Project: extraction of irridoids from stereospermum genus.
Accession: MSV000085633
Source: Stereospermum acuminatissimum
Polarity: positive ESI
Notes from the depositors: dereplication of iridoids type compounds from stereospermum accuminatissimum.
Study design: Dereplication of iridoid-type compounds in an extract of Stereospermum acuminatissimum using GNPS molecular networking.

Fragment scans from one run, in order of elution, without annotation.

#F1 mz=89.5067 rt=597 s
mz,relative abundance
87.0042,100
55.9345,28
86.0066,15
86.9613,15
62.9897,14
67.9521,11
68.9524,9

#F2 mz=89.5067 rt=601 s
mz,relative abundance
55.9339,100
87.0041,90
68.9525,50
85.9613,29
77.9575,22
86.0070,18
82.9295,13
78.0010,13
87.0276,12

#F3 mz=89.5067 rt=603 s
mz,relative abundance
87.0040,100
55.9340,39
68.9518,38

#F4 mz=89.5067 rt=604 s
mz,relative abundance
87.0048,100
55.9346,62
68.9524,21
53.9378,13
81.0436,9
56.9359,8
71.9296,5

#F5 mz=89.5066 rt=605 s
mz,relative abundance
87.0039,100
55.9343,40
68.9510,38
86.0067,38
86.9630,25
67.9516,22
84.0024,13
87.0244,12
57.9341,8

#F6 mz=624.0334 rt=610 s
mz,relative abundance
622.0282,100
540.0068,14
393.9701,9
477.9909,8
475.9935,7
413.9763,7
331.9537,7
455.9858,6
287.9460,6
624.0339,6
351.9589,5
558.0175,5
289.9413,5
415.9706,4

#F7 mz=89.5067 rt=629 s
mz,relative abundance
87.0043,100
68.9526,33
88.0056,15
86.0078,14
55.9336,13
46.9936,12
55.9430,9
56.9351,9
81.9398,9
73.0507,8

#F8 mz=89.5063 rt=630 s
mz,relative abundance
87.0036,100
55.9338,37
68.9515,24
87.0813,12
86.9630,9
71.9290,8
62.0114,6
57.9418,5

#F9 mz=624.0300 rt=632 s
mz,relative abundance
622.0286,100
540.0045,13
413.9761,10
475.9937,9
477.9890,9
393.9699,9
415.9720,6
558.0156,6
455.9867,6
331.9538,5
289.9433,5
624.0325,5
541.0101,4
351.9589,4

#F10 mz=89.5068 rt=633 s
mz,relative abundance
87.0040,100
55.9353,27
68.9527,25
87.0729,13
88.0033,13
85.0018,13
86.0065,9
86.9629,8
71.9421,7
77.9566,6

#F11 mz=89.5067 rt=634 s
mz,relative abundance
87.0042,100
68.9521,21
55.9356,9
86.0063,6
45.0332,6

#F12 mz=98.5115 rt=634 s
mz,relative abundance
87.0040,100
97.0084,54
68.9519,43
90.9478,40
58.0278,30
86.0039,28
71.9542,19
95.0078,18
88.0057,17
96.0099,17

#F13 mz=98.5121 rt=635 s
mz,relative abundance
87.0036,100
55.9341,43
96.0094,40
90.9479,35
56.9645,33
68.9526,30
95.0111,24
95.9669,20
75.9958,20
45.0332,19
94.0100,18
92.9540,14
97.0110,14
55.0620,12

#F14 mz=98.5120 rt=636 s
mz,relative abundance
96.0094,100
87.0034,48
86.0052,22
55.9344,20
88.0248,20
97.0085,18
95.0080,17
57.9415,16
56.9643,16
58.0265,16
92.9482,15
94.0112,14

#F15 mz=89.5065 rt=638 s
mz,relative abundance
87.0044,100
55.9337,31
68.9530,19
86.9624,17
70.0641,11
53.9415,8
65.0380,6

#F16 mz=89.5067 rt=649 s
mz,relative abundance
87.0039,100
68.9517,35
55.9340,22
86.0071,14
87.0393,7

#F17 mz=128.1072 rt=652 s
mz,relative abundance
128.1066,100
86.0974,22
125.9604,21
87.0038,15
112.9553,14
106.9920,10
108.9576,10
90.9475,9
117.9353,9
116.9702,9
103.9567,8
68.9524,8
79.0209,7
123.9882,7
89.9368,6
96.0096,6
53.9404,5
91.9562,5

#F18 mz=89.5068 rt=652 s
mz,relative abundance
87.0038,100
55.9337,50
68.9525,34
57.9342,9
53.9392,8
62.0151,8
60.9327,7

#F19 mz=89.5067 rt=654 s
mz,relative abundance
87.0044,100
68.9520,60
55.9347,37
86.0062,23
53.9381,22
67.9509,18
72.9358,18
77.9985,14
59.9293,13
77.9571,9

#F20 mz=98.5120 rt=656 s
mz,relative abundance
87.0041,100
96.0096,44
90.9465,25
68.9512,21
55.9327,17
93.9543,9
94.0001,9
95.9652,9
77.9813,8
95.0076,8
89.0019,7
54.9420,7

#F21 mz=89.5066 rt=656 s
mz,relative abundance
87.0040,100
55.9339,40
68.9525,16
86.9291,11
67.9511,11

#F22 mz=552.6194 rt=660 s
mz,relative abundance
163.0387,100
164.0428,18
183.0649,16
145.0491,12
397.0211,12
145.0286,7
135.0439,6
252.9787,6
165.0527,5
91.0530,5
147.0435,5

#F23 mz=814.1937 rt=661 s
mz,relative abundance
163.0388,100
183.0652,21
397.0217,12
165.0532,8
363.1074,7
145.0493,7
164.0425,6
345.0951,5
579.0798,5
135.0438,4
119.0495,4

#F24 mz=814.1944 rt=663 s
mz,relative abundance
163.0386,100
183.0645,22
397.0208,17
165.0542,10
363.1060,10
164.0418,9
145.0492,6
579.0778,5
345.0963,5
137.0604,5
127.0385,4

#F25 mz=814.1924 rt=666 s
mz,relative abundance
163.0395,100
183.0654,26
397.0209,17
363.1085,12
165.0553,12
164.0430,11
345.0960,6
579.0808,6
145.0506,6
147.0444,5
135.0441,5
379.0123,5
127.0393,5

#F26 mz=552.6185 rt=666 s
mz,relative abundance
163.0392,100
183.0642,13
252.9792,12
164.0417,11
397.0208,10
135.0439,9
165.0536,7
234.9901,6
465.0452,6
147.0440,6
145.0288,5
119.0492,5
85.0281,5
145.0488,5
91.0555,5

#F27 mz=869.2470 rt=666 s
mz,relative abundance
163.0392,100
345.0965,13
165.0543,11
147.0434,10
164.0425,9
327.0865,8
363.1077,6
183.0645,5
309.0981,5

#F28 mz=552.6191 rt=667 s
mz,relative abundance
163.0390,100
397.0215,14
164.0423,11
183.0654,11
252.9795,10
165.0543,9
234.9889,9
145.0286,7
119.0499,7
135.0452,5
234.9686,5
91.0534,5
127.0392,4

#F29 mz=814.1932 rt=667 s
mz,relative abundance
163.0388,100
397.0214,20
183.0651,19
164.0419,12
363.1066,8
165.0549,7
579.0811,7
137.0600,7
345.0956,6
147.0447,6
379.0116,5

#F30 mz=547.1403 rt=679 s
mz,relative abundance
547.1420,100
163.0382,12
165.0544,11
147.0445,11
183.0658,7
177.0538,5
185.0437,5
164.0410,5
93.0710,4
295.0645,4
217.0500,4
139.0400,3
150.0733,3
220.0764,3
97.0298,3
144.0033,3
218.1260,3
224.9628,3

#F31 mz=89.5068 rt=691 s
mz,relative abundance
87.0048,100
68.9521,25
77.9565,15
55.9421,13
84.0025,13
56.9348,12
57.9491,12
87.9071,10
45.0525,9
62.0163,9
86.9626,8

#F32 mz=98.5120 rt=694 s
mz,relative abundance
87.0049,100
55.9347,23
96.0086,22
90.9465,22
95.0076,17
86.0049,16
68.9516,14
56.9760,11
51.9399,10
82.0646,9
83.0377,9
95.0197,8
57.9347,7
93.9564,7

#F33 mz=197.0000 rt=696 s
mz,relative abundance
173.9842,100
150.9689,82
155.9741,56
132.9580,54
129.9950,49
168.9801,47
90.9480,45
108.9589,42
142.9539,36
111.9849,30
154.9074,21
106.9779,15
88.9683,14
137.9045,13
197.0009,13
126.9697,10
174.9890,10
191.9957,10

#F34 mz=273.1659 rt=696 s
mz,relative abundance
273.1674,100
106.0295,5
209.9799,5
142.9541,4
196.9208,3
119.0482,3
152.9293,2
139.0387,2
256.0971,2
184.0747,2
213.9488,2
212.0731,2
163.0414,2
81.0695,2
88.9686,2
91.0543,2
136.0837,2
140.0488,2

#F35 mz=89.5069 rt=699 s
mz,relative abundance
87.0039,100
68.9520,35
86.0061,24
77.9984,17
55.9345,15
65.0377,10
57.9342,9

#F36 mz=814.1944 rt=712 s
mz,relative abundance
163.0388,100
183.0652,25
165.0544,19
579.0788,14
248.9830,12
164.0429,9
345.0974,8
145.0494,8
260.9847,7
147.0450,6
363.1057,5
119.0488,5
201.0760,5
135.0435,5
338.9947,5
580.0819,4

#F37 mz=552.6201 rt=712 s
mz,relative abundance
163.0393,100
165.0551,18
183.0655,12
459.0377,11
164.0426,11
248.9840,9
252.9800,8
147.0441,8
135.0449,8
260.9850,7
119.0492,7
123.0440,7
137.0591,6
145.0489,6
145.0288,6
399.0161,5
127.0395,5
91.0550,4

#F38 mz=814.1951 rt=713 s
mz,relative abundance
163.0390,100
183.0648,26
165.0551,22
164.0436,10
579.0788,9
399.0151,9
459.0362,7
201.0755,7
147.0431,7
137.0595,6
363.1067,6
345.0960,5
369.0030,5
260.9842,5
135.0433,5
350.9940,5
248.9865,4
294.9890,4

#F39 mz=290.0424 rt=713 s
mz,relative abundance
163.0401,100
174.9685,45
135.0426,42
252.9776,29
192.9790,26
89.0386,25
234.9686,19
147.0439,17
208.9895,17
141.0524,14
145.0275,14
136.0473,13
186.9691,12
200.9856,11
148.0011,10
196.9907,9
118.9708,9
119.0499,9

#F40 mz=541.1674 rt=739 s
mz,relative abundance
541.1667,100
147.0439,30
163.0389,9
177.0549,8
165.0561,5
148.0490,5
197.0813,4
179.0704,3
183.0638,3
357.1343,2
205.0871,2
193.0856,2
137.0595,2
117.0347,2
119.0487,2
149.0258,2
181.0485,2
327.1216,2

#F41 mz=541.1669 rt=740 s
mz,relative abundance
147.0437,100
541.1672,96
177.0541,25
165.0545,22
119.0488,10
148.0469,9
197.0819,8
183.0656,8
137.0602,8
145.0284,6
109.0642,5
178.0590,5
163.0385,4
149.0230,4
329.1046,4
181.0485,4

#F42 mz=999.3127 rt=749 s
mz,relative abundance
147.0435,100
311.0908,14
148.0470,11
329.1007,10
165.0541,9
309.0956,8
491.1521,4
291.0861,4
119.0494,4

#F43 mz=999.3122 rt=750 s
mz,relative abundance
147.0442,100
311.0911,14
329.1024,12
165.0544,11
148.0475,8
309.0970,8
491.1530,7
119.0497,6

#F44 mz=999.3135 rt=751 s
mz,relative abundance
147.0439,100
311.0912,13
329.1016,12
165.0548,11
148.0478,10
309.0958,9
491.1549,5
119.0489,5

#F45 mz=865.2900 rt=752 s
mz,relative abundance
357.1322,100
339.1225,26
358.1354,20
177.0542,20
307.0961,15
321.1115,15
327.1227,8
147.0444,8
340.1256,6
165.0541,5

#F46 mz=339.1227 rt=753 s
mz,relative abundance
177.0556,100
307.0948,88
339.1201,85
137.0592,64
289.0861,54
190.0760,46
263.0699,46
189.0688,42
321.1099,38
247.0730,36
219.0775,31
261.0906,30
147.0435,28
264.0746,28
215.0697,26
249.0895,25
138.0629,24
191.0844,24

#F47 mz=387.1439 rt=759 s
mz,relative abundance
387.1394,100
167.0687,76
337.1045,72
369.1301,41
263.0696,35
319.0963,35
147.0431,35
195.0654,28
351.1235,27
339.1240,26
119.0487,26
131.0487,26
205.0648,24
338.1140,22
235.0740,22
279.0981,22
357.1313,22
202.0774,19

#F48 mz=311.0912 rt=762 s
mz,relative abundance
147.0437,100
119.0490,30
91.0542,18
148.0478,9

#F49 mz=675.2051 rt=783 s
mz,relative abundance
147.0439,100
329.1012,28
165.0545,27
119.0483,9
148.0475,9
311.0908,7
330.1049,6
327.1228,5
137.0592,4

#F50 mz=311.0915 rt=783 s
mz,relative abundance
147.0440,100
119.0495,40
91.0545,16
148.0475,10
120.0538,4

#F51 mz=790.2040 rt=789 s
mz,relative abundance
147.0439,100
183.0652,16
148.0468,12
165.0546,11
563.0843,9
145.0499,7
278.9947,5
127.0391,5
260.9837,5
123.0444,4
329.1008,4
381.0260,4

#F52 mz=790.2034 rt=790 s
mz,relative abundance
147.0439,100
183.0657,14
165.0549,13
563.0864,10
329.1020,7
148.0476,6
278.9938,6
381.0275,5
383.0195,5
347.1121,5
119.0493,4
401.0317,4

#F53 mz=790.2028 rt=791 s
mz,relative abundance
147.0441,100
183.0648,15
165.0544,14
148.0476,12
563.0855,8
381.0264,7
329.1016,6
383.0187,6
278.9934,5
119.0496,5
401.0314,5
363.0161,4
260.9845,4
145.0502,4
248.9828,4

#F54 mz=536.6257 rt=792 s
mz,relative abundance
147.0435,100
119.0492,15
148.0472,14
145.0493,10
381.0255,6
260.9853,6
165.0550,6
383.0213,5
234.9882,5
401.0318,5
248.9850,5
127.0382,4
278.9948,4
97.0290,4
183.0655,4
443.0434,4
91.0539,4

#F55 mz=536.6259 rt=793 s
mz,relative abundance
147.0441,100
119.0489,15
260.9840,12
148.0478,9
165.0551,9
127.0384,8
91.0549,8
248.9844,6
381.0251,6
234.9892,5
401.0333,5
123.0442,4
190.9802,4
145.0496,4
183.0663,4

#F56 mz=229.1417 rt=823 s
mz,relative abundance
229.1407,100
147.0437,19
179.1033,17
151.1126,16
205.9878,15
123.1179,14
161.0954,13
178.0972,12
71.0493,9
95.0522,8
183.0998,8
129.0877,8
102.1286,7
105.0707,7
128.0800,7
137.0587,7
88.0753,7
159.0292,7

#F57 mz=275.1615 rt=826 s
mz,relative abundance
275.1603,100
128.0619,9
157.0981,8
147.0439,8
183.1745,8
191.9730,8
179.1080,7
93.0683,7
154.9080,6
95.0842,6
233.1433,6
90.9474,6
132.9584,6
165.0908,6
137.0970,5
150.9666,5
123.1158,5
209.9813,4

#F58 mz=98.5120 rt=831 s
mz,relative abundance
87.0037,100
96.0091,50
90.9467,22
86.0055,22
58.0275,19
53.9495,12
96.0604,11
56.9421,10
56.9632,10
53.9381,9

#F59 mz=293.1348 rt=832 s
mz,relative abundance
293.1342,100
147.0424,8
105.0700,7
235.0772,7
55.0532,6
165.0731,5
257.1884,5
115.0525,5
137.0589,5
236.0772,5
174.0282,5
178.0756,5
191.9721,4
135.0448,4
139.0079,4
177.1282,4
178.9998,4
244.9831,4

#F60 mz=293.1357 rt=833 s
mz,relative abundance
293.1357,100
147.0444,11
235.0720,9
85.0635,7
189.0698,7
161.0589,7
163.0388,7
67.0529,7
68.0561,7
107.0491,6
89.0591,6
173.9625,6
137.1323,6
151.0728,6
210.9703,6
189.1258,5
193.1416,5
135.0452,5

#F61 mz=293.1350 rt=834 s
mz,relative abundance
293.1353,100
178.0758,8
202.0219,7
95.0870,6
235.0771,6
107.0491,6
165.0528,4
236.0767,4
214.0633,4
233.0929,4
192.0764,4
99.0805,4
159.1009,4
181.0498,4
165.0706,4
251.1626,4
79.0542,3
163.1475,3

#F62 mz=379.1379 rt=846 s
mz,relative abundance
147.0432,100
119.0491,20
148.0473,10
165.0548,9

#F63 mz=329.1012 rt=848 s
mz,relative abundance
147.0440,100
119.0495,38
91.0546,22
148.0466,7
155.0677,6
165.0542,5

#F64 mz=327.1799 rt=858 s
mz,relative abundance
147.0434,100
119.0489,25
165.0541,15
222.0632,10
163.0387,8
221.0587,7
135.0440,7
311.0559,7
273.1466,7
91.0554,6
245.1523,6
295.0613,6
235.1691,5
131.0867,4
169.0663,4

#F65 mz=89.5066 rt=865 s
mz,relative abundance
87.0032,100
55.9342,76
77.9981,28
68.9537,22
55.9491,22
59.9297,20
63.0236,18
67.9519,17
87.1162,15

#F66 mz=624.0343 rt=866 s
mz,relative abundance
622.0287,100
540.0057,10
393.9699,10
477.9877,9
475.9930,8
331.9528,8
289.9432,7
351.9595,6
413.9757,6
558.0168,6
455.9864,5
624.0324,5
245.9352,4
415.9730,4
269.9359,4

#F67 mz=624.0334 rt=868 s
mz,relative abundance
622.0284,100
540.0051,12
393.9688,11
455.9867,7
477.9872,7
475.9928,7
331.9533,6
413.9756,6
415.9716,6
351.9598,5
558.0164,5
269.9370,4

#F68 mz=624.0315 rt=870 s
mz,relative abundance
622.0288,100
540.0059,13
393.9692,12
331.9538,8
475.9932,7
413.9760,7
455.9873,7
477.9879,7
351.9585,6
287.9467,5
289.9423,5
624.0328,5
269.9369,4

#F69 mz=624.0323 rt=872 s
mz,relative abundance
622.0286,100
540.0053,10
393.9699,8
413.9768,7
477.9888,7
351.9597,7
331.9535,7
475.9941,6
558.0162,5
455.9875,5
289.9435,5
624.0327,5
125.9918,5
269.9376,4
415.9728,4
245.9370,4

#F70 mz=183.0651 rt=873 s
mz,relative abundance
98.9841,100
116.9946,16
127.0149,12
137.0300,8
107.0493,8
109.1025,7
119.0486,7
55.0533,6
87.0990,6
120.0828,5
141.0542,5
109.0659,5
82.0368,5
91.0540,4
111.0449,4
71.0864,4

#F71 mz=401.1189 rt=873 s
mz,relative abundance
401.1206,100
151.9812,13
369.0959,13
91.0542,12
137.0587,10
115.9606,9
121.0305,9
163.0420,9
147.0439,8
168.0039,8
201.1838,8
183.1726,8
255.0726,8
204.9988,7
133.9704,7
239.0909,7
309.9509,7
313.0495,6

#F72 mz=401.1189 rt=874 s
mz,relative abundance
401.1190,100
147.0445,18
151.9799,14
115.9611,8
179.1109,7
367.9957,7
133.9704,6
257.1381,6
116.9722,6
173.0474,6
189.9684,6
237.0732,6
156.9693,5
367.0011,5
154.1292,5
245.9353,5
247.9308,5
145.0966,5

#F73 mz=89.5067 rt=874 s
mz,relative abundance
87.0041,100
55.9349,56
88.0038,41
77.9565,39
57.9339,34
86.0074,32
68.9511,28
56.9656,24
62.0142,17

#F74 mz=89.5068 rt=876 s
mz,relative abundance
87.0040,100
65.0378,23
84.9989,22
51.0237,21
73.9444,12
67.9524,12
55.9351,10
